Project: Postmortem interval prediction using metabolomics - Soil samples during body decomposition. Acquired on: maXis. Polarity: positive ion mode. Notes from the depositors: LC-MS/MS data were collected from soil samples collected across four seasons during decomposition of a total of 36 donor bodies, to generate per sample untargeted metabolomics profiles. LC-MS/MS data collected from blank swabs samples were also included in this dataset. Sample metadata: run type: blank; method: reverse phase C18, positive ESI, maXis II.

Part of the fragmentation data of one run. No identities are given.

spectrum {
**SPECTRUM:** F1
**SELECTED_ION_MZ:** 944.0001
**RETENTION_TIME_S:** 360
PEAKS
181.1067, 96
195.0782, 90
229.0521, 107
240.1332, 86
315.1931, 82
337.1038, 105
339.1046, 65
346.1759, 101
365.1222, 90
370.0409, 119
390.7630, 48
436.9662, 59
518.2050, 27
629.0936, 57
646.0982, 65
883.0034, 59
906.9929, 52
944.0017, 999
}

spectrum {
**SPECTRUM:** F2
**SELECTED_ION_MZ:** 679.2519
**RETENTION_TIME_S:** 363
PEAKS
337.1067, 487
338.1058, 98
339.1190, 24
365.1352, 999
366.1391, 174
}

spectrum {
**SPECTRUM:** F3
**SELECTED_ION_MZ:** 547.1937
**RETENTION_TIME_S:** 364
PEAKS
115.9497, 38
207.1076, 41
215.0270, 50
229.9039, 32
233.0462, 34
233.0804, 156
234.0836, 57
280.0379, 36
336.9690, 40
336.9987, 72
337.1055, 999
337.2292, 32
337.9881, 48
338.0600, 62
338.1099, 201
338.7577, 26
339.1149, 71
451.0140, 27
}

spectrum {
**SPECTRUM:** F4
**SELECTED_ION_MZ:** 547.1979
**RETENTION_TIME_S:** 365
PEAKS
233.0793, 125
234.0826, 56
261.0868, 27
267.0634, 24
333.9717, 21
337.1060, 999
337.2083, 32
337.9804, 25
338.0480, 20
338.1087, 254
364.0213, 24
366.1303, 40
508.0754, 31
}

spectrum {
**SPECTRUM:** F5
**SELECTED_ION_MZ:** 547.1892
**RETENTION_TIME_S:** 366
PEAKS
233.0441, 44
233.0796, 117
234.0786, 39
265.1465, 29
306.9428, 35
307.1868, 35
333.9533, 29
334.7502, 31
336.9925, 38
337.0297, 39
337.1021, 999
338.0472, 35
338.1091, 144
340.2494, 40
370.9680, 30
380.1264, 29
477.2517, 36
528.0221, 40
}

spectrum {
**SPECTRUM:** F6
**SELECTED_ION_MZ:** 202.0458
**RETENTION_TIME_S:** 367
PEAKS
141.9409, 238
162.0879, 170
187.0998, 140
202.0455, 999
}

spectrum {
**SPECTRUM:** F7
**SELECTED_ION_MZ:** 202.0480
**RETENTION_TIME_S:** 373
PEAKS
143.0742, 119
178.9677, 113
179.1199, 79
202.0488, 999
}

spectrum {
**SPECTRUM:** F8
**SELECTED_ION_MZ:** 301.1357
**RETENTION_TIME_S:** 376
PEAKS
138.1314, 193
140.0686, 169
171.0903, 148
189.1119, 312
209.1849, 243
240.2320, 189
243.0987, 156
245.0591, 304
245.2182, 312
248.9840, 156
258.2434, 193
301.1331, 999
}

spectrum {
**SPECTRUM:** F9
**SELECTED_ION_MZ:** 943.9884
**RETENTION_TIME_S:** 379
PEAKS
180.0836, 72
223.0738, 126
253.1177, 103
286.1959, 79
312.9895, 79
329.1231, 62
338.1183, 97
351.1895, 95
435.2645, 41
439.2354, 66
517.3228, 43
534.9811, 62
541.1506, 57
568.0303, 41
625.1454, 44
831.3173, 53
901.0981, 63
943.9955, 999
}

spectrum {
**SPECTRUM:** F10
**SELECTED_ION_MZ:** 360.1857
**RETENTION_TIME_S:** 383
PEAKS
105.0352, 119
163.0765, 999
164.0652, 199
339.2128, 78
356.0566, 45
357.2140, 87
357.3593, 78
}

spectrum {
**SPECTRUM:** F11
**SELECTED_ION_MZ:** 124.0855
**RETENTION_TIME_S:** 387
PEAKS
124.0831, 999
}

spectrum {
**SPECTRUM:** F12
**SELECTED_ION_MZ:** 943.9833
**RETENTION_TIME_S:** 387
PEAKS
314.9348, 305
357.1891, 198
366.1361, 240
388.2062, 326
406.9876, 171
449.7777, 192
512.9279, 192
544.3328, 262
549.2488, 171
593.2061, 305
635.5822, 267
651.1152, 214
662.8235, 155
710.8670, 176
739.2812, 96
749.6085, 59
794.8233, 240
943.9909, 999
}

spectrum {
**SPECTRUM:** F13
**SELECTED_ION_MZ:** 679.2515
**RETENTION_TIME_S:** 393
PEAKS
337.1039, 538
338.1045, 101
365.1341, 999
366.1339, 181
367.1496, 30
}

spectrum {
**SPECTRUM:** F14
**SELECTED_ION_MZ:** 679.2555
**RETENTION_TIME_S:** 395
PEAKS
337.0153, 22
337.1016, 469
338.0623, 22
338.1048, 74
339.1089, 43
365.0406, 41
365.1336, 999
366.1349, 202
}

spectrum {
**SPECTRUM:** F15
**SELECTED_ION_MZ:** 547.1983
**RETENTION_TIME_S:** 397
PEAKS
203.1485, 24
233.0750, 154
234.0880, 65
316.1142, 43
337.1024, 999
338.0883, 203
338.1090, 130
339.0882, 58
340.1219, 28
365.1294, 32
365.1423, 43
410.2894, 36
528.2538, 40
545.3642, 57
}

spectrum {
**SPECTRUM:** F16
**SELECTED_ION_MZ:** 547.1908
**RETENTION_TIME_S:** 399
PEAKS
205.0444, 36
211.9530, 25
232.9876, 45
233.0648, 125
233.0770, 136
315.2283, 28
335.8781, 22
336.9994, 29
337.0999, 999
337.2186, 45
338.1001, 200
339.1114, 34
343.2217, 25
372.8657, 27
391.9972, 46
408.0405, 43
485.0570, 27
}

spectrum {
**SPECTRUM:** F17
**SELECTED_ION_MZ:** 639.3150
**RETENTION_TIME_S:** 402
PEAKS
226.9505, 20
315.1798, 22
325.1219, 91
325.1972, 999
326.1990, 107
337.0330, 24
337.1025, 577
338.1022, 146
339.1086, 38
340.0983, 29
}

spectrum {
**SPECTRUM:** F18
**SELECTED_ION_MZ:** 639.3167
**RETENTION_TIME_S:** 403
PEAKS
219.9326, 28
267.1206, 28
267.1576, 42
323.1736, 32
325.1005, 77
325.1371, 96
325.1966, 999
325.2880, 38
326.1472, 38
326.1967, 181
327.1615, 30
337.0244, 47
337.1029, 808
338.1104, 189
339.0803, 59
340.0664, 32
340.0915, 42
365.1016, 28
}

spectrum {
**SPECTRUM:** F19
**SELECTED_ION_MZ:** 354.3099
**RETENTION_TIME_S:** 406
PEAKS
113.0552, 326
127.0435, 281
181.1190, 407
222.0414, 355
235.1968, 311
273.2144, 422
313.1721, 392
313.2777, 141
331.2949, 807
332.2881, 377
333.2955, 311
349.2870, 540
352.1577, 237
354.3148, 999
}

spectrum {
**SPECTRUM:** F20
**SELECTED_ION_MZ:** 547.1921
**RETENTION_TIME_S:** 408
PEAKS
233.0429, 106
233.0810, 202
256.2783, 48
319.0770, 79
336.9596, 46
337.0990, 999
337.9516, 34
338.0713, 128
338.1092, 214
339.0973, 119
375.1652, 51
388.9135, 32
432.2605, 67
487.3109, 42
509.1930, 42
509.2538, 51
531.1722, 49
533.2103, 53
}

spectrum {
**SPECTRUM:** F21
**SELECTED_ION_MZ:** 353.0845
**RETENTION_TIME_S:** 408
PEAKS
95.0167, 527
113.0832, 417
131.0862, 889
189.0780, 549
313.3014, 582
325.0290, 494
331.2711, 999
331.3131, 736
331.9031, 296
332.3082, 505
333.3068, 549
351.1304, 296
351.1808, 736
353.0878, 702
}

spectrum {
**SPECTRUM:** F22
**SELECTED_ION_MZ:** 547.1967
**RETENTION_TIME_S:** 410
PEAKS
233.0840, 128
234.0754, 31
235.0100, 31
264.0417, 45
298.9492, 47
323.2111, 42
337.0134, 37
337.1053, 999
337.2032, 33
337.9005, 37
338.1061, 182
339.1179, 39
370.6868, 62
375.1056, 47
375.1662, 49
375.1883, 44
431.2062, 38
510.2636, 41
}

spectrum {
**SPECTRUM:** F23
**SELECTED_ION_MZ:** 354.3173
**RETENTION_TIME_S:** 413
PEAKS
101.0416, 199
113.0300, 254
117.0520, 174
131.0537, 254
216.9262, 157
217.0437, 207
304.2768, 229
312.0959, 195
313.2881, 385
314.0661, 157
314.2840, 178
329.2807, 216
331.2025, 326
331.2699, 999
331.3006, 681
332.2932, 279
349.3117, 229
352.3504, 262
}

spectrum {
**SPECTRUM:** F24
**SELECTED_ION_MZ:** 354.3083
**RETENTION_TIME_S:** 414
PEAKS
149.1046, 130
163.1448, 121
186.1912, 78
222.0504, 169
233.0824, 128
233.1849, 140
295.2881, 81
313.2778, 85
313.2949, 104
314.1878, 88
331.1691, 119
331.3039, 999
332.3053, 344
333.2893, 90
333.3317, 169
352.2014, 116
352.2165, 152
352.3459, 114
}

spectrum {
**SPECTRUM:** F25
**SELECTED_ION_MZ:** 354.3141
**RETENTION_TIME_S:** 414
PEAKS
77.0023, 152
117.0599, 290
147.0734, 170
173.0900, 299
209.0894, 178
217.0764, 245
222.0541, 236
230.1419, 321
233.0662, 241
263.2085, 227
285.1598, 170
294.1191, 192
313.2896, 236
331.3050, 999
340.0100, 125
348.7674, 192
349.3090, 174
352.2996, 174
}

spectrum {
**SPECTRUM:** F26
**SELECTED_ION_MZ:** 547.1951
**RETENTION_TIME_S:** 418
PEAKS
233.0085, 62
233.0415, 22
233.0697, 110
233.0809, 96
247.9231, 25
301.1930, 55
306.1848, 44
337.0226, 22
337.1058, 999
337.7155, 22
338.0557, 48
338.0966, 244
338.1979, 23
339.0755, 54
339.1125, 50
373.2254, 44
487.3035, 49
526.9920, 29
}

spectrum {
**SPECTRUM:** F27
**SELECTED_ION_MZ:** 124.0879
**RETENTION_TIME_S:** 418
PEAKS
124.0546, 148
124.0898, 999
}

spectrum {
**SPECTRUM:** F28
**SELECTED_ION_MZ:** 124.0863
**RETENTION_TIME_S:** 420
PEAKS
123.0751, 137
124.0128, 142
124.0343, 183
124.0858, 999
}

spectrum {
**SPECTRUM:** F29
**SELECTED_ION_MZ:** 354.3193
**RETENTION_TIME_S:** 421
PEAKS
99.0469, 203
99.0630, 162
193.0149, 127
211.2294, 122
223.0614, 216
230.1498, 113
233.0753, 189
239.0040, 97
251.2564, 130
299.1163, 103
308.2034, 151
313.2837, 305
314.1726, 213
331.2501, 135
331.2987, 920
332.3155, 505
333.3168, 135
354.3231, 999
}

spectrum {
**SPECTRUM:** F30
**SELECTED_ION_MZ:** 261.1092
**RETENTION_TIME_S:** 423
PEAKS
171.0647, 69
245.0260, 69
261.1082, 999
}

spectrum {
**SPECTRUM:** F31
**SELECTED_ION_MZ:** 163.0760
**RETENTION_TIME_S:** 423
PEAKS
105.0285, 999
}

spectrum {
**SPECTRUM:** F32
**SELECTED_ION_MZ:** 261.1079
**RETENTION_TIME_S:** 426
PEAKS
201.1646, 43
244.1129, 43
261.1118, 999
}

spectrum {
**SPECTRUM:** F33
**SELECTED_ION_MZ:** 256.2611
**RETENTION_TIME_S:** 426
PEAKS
117.0860, 119
173.1261, 91
181.1525, 85
237.2361, 103
256.2646, 999
}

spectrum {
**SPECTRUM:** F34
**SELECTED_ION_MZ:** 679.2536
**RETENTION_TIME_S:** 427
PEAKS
337.1059, 555
338.1117, 117
339.1115, 22
365.1368, 999
366.1393, 252
367.1487, 31
}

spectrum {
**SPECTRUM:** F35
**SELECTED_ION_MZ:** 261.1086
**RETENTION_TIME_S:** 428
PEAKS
199.1341, 23
261.1074, 999
}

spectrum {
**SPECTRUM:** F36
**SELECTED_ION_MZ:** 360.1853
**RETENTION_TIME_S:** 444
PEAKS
101.0745, 117
162.9992, 128
163.0186, 221
163.0741, 999
226.9587, 195
267.2699, 143
305.2871, 128
}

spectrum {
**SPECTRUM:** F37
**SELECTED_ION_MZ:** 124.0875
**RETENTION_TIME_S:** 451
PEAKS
94.8550, 27
124.0852, 999
}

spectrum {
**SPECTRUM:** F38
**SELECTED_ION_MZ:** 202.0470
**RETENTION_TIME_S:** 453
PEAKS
155.0648, 158
202.0451, 999
}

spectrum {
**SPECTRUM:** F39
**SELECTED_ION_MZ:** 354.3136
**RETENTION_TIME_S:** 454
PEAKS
79.0203, 74
88.1109, 104
95.0175, 76
113.0784, 183
131.0973, 94
169.1432, 74
222.0494, 79
295.2675, 86
313.1764, 95
313.2949, 226
314.2996, 137
331.2662, 482
331.2939, 999
332.3122, 332
333.2953, 184
337.0511, 82
351.3100, 90
352.1830, 84
}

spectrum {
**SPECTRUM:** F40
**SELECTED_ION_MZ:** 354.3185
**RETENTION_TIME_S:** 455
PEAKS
95.0134, 143
97.0974, 153
113.0264, 140
117.0759, 283
155.1723, 137
196.7727, 159
230.1459, 388
295.2790, 175
313.2682, 188
313.2914, 328
331.2561, 423
331.3074, 999
332.2379, 159
332.3065, 325
333.2255, 165
333.3057, 172
348.1991, 156
349.3165, 267
}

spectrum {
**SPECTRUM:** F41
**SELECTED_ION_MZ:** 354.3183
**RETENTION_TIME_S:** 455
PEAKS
107.9578, 146
111.1116, 154
149.0867, 133
216.9030, 170
230.2110, 130
233.0759, 94
295.2751, 164
313.2977, 154
314.2683, 104
315.2420, 138
331.3048, 931
332.2432, 94
332.2953, 350
333.3014, 115
349.2414, 104
349.3132, 250
352.2242, 130
354.3150, 999
}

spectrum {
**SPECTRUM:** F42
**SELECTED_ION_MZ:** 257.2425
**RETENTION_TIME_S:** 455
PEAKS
103.0760, 143
117.0482, 153
135.1030, 46
139.0992, 130
167.1521, 161
173.1555, 130
182.1673, 110
196.0965, 107
211.1874, 123
239.2277, 102
257.2435, 999
}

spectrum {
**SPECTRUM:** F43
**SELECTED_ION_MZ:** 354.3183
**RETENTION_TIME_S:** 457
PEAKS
95.0140, 244
98.9534, 127
99.8808, 120
105.0375, 169
167.1179, 251
221.1896, 244
222.0387, 212
235.1429, 109
298.8807, 236
313.2688, 251
315.2110, 138
331.2459, 117
331.3012, 999
332.2859, 191
332.3152, 173
349.3120, 131
352.1350, 194
354.3159, 999
}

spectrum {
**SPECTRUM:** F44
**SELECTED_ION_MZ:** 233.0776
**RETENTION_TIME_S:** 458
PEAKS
159.0782, 54
214.1721, 53
233.0787, 999
}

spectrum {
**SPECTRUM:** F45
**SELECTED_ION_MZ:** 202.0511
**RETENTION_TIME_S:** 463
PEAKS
123.0754, 212
202.0512, 999
}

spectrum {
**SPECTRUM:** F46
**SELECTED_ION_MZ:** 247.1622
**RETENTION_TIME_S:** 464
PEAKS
124.0721, 161
124.0905, 999
189.0542, 113
206.1329, 104
207.1180, 83
218.0501, 107
247.1646, 373
}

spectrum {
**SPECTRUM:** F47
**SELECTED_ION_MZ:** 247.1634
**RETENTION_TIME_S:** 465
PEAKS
124.0613, 231
124.0846, 999
125.0856, 141
165.0871, 197
189.1039, 162
206.1439, 157
229.1090, 135
245.0996, 109
247.1596, 545
}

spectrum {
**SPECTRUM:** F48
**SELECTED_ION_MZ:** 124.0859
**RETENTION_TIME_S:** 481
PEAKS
123.0820, 53
123.0954, 42
124.0423, 103
124.0868, 999
}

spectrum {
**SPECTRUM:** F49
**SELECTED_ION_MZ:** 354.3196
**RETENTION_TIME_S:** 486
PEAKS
95.0171, 58
101.0589, 54
107.0873, 45
118.0731, 66
125.1352, 42
230.1421, 63
236.0874, 39
266.2195, 37
313.2971, 166
331.1904, 66
331.2455, 44
331.2999, 493
332.2929, 225
333.2911, 94
349.3167, 91
350.3215, 42
352.2211, 96
354.3191, 999
}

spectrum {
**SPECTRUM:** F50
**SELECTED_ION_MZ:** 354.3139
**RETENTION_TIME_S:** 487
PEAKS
97.0837, 92
99.0663, 133
113.0843, 107
117.0724, 127
147.0708, 80
230.1327, 80
286.2546, 112
313.2395, 88
313.2895, 103
314.2827, 181
317.1409, 84
331.2923, 815
332.2479, 85
332.2982, 168
333.2957, 83
349.3098, 196
352.1911, 80
354.3181, 999
}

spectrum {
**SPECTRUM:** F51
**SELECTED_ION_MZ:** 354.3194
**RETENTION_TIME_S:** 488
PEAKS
105.0261, 112
118.0850, 55
147.0728, 149
161.1004, 61
222.0551, 47
226.9545, 83
260.2182, 121
295.2784, 44
313.2603, 51
313.2958, 199
331.2123, 69
331.2563, 336
331.3057, 999
332.3026, 200
345.2275, 54
349.2931, 121
352.2148, 77
354.3161, 980
}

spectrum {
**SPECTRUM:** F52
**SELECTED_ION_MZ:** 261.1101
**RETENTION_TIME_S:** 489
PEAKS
236.0842, 854
245.2280, 999
}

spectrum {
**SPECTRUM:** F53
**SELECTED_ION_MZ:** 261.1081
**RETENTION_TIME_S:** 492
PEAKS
261.0035, 31
261.1051, 999
}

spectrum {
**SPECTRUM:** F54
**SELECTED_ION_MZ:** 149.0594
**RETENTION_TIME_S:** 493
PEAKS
105.0352, 194
149.0613, 999
}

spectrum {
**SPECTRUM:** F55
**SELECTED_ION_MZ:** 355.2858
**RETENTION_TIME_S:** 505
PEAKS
124.0821, 819
155.1640, 851
279.2295, 835
311.2077, 557
322.9445, 278
331.2490, 557
353.0708, 999
}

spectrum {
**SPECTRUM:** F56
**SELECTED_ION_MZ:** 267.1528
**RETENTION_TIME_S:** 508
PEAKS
83.0661, 766
225.1194, 547
231.0622, 999
265.1375, 643
}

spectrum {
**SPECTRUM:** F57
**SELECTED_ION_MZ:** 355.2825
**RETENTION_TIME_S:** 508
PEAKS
215.0633, 937
218.9120, 916
255.2714, 999
311.2384, 541
339.1538, 687
}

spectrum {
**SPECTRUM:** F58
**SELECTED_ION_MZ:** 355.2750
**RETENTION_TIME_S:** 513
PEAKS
109.1058, 752
124.0036, 290
184.8897, 741
189.0758, 193
222.0642, 999
279.1931, 762
297.1564, 569
}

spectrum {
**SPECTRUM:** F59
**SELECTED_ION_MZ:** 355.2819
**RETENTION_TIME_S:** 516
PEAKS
222.0432, 216
293.2082, 154
295.1674, 102
353.2162, 159
355.2817, 999
}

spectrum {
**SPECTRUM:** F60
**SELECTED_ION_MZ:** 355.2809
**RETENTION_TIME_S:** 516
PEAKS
163.0646, 930
218.0796, 514
233.0588, 999
353.1346, 486
353.2529, 930
}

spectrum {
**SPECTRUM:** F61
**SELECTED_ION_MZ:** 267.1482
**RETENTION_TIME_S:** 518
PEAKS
111.1164, 937
139.0926, 796
209.0953, 500
224.0842, 422
233.0803, 968
265.1215, 999
265.2576, 578
}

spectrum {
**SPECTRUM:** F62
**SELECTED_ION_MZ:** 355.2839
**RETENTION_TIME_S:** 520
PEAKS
99.0330, 148
177.0978, 224
196.0959, 148
217.0755, 199
240.0974, 224
241.0667, 220
257.2308, 169
314.3504, 157
353.1800, 216
355.2813, 999
}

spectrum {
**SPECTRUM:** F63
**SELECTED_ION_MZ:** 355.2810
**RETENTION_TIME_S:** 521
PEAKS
88.9323, 50
97.0838, 126
200.1783, 95
222.0479, 97
227.1440, 95
310.0993, 74
331.2913, 83
332.3177, 67
353.1820, 146
353.2615, 72
353.3607, 74
355.2818, 999
}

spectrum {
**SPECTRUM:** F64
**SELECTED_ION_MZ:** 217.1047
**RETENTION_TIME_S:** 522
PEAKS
200.1417, 42
217.1034, 999
}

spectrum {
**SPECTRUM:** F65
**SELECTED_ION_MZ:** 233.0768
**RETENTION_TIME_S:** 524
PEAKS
191.1407, 96
214.8244, 50
216.1010, 65
233.0736, 999
}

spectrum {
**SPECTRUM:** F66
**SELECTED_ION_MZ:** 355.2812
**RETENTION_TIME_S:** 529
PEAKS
180.9874, 108
285.1347, 95
297.1592, 82
318.2431, 111
338.3427, 104
353.2248, 74
353.2702, 89
355.2784, 999
}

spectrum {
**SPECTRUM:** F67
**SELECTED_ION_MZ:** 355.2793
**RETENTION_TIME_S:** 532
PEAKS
156.0536, 108
188.8995, 71
254.0760, 127
270.9748, 75
286.8056, 37
295.1932, 117
299.1339, 50
353.2688, 142
355.2845, 999
}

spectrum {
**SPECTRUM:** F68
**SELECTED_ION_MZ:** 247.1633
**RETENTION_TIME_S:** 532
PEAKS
80.9498, 153
124.0852, 999
148.0905, 137
206.1384, 229
213.0144, 108
}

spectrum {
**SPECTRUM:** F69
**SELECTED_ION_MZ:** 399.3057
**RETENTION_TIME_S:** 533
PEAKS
85.1006, 106
176.0748, 108
190.8923, 56
199.0727, 97
230.8777, 76
239.0650, 70
337.0797, 62
337.1078, 119
393.2098, 22
397.2339, 41
397.2886, 170
399.3077, 999
}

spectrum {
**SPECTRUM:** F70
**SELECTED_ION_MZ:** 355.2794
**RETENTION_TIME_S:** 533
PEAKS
169.1206, 26
208.9126, 120
234.0899, 118
295.1273, 120
297.1347, 85
353.2667, 124
353.2973, 131
355.2778, 999
}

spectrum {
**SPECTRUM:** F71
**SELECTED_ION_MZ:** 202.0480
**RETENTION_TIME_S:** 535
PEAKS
86.0942, 189
202.0468, 999
}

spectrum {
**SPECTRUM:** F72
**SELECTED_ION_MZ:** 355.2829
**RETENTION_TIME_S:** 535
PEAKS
143.1044, 159
188.0771, 141
223.0524, 156
243.1285, 174
329.1808, 159
335.2207, 177
342.9606, 53
355.2831, 999
}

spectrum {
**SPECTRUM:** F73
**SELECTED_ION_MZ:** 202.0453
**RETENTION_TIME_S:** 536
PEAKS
136.0169, 110
175.0946, 70
184.2130, 91
202.0466, 999
}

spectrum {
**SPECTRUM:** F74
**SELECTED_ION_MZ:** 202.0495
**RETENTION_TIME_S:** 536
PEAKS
162.0579, 624
174.0664, 999
182.0499, 833
}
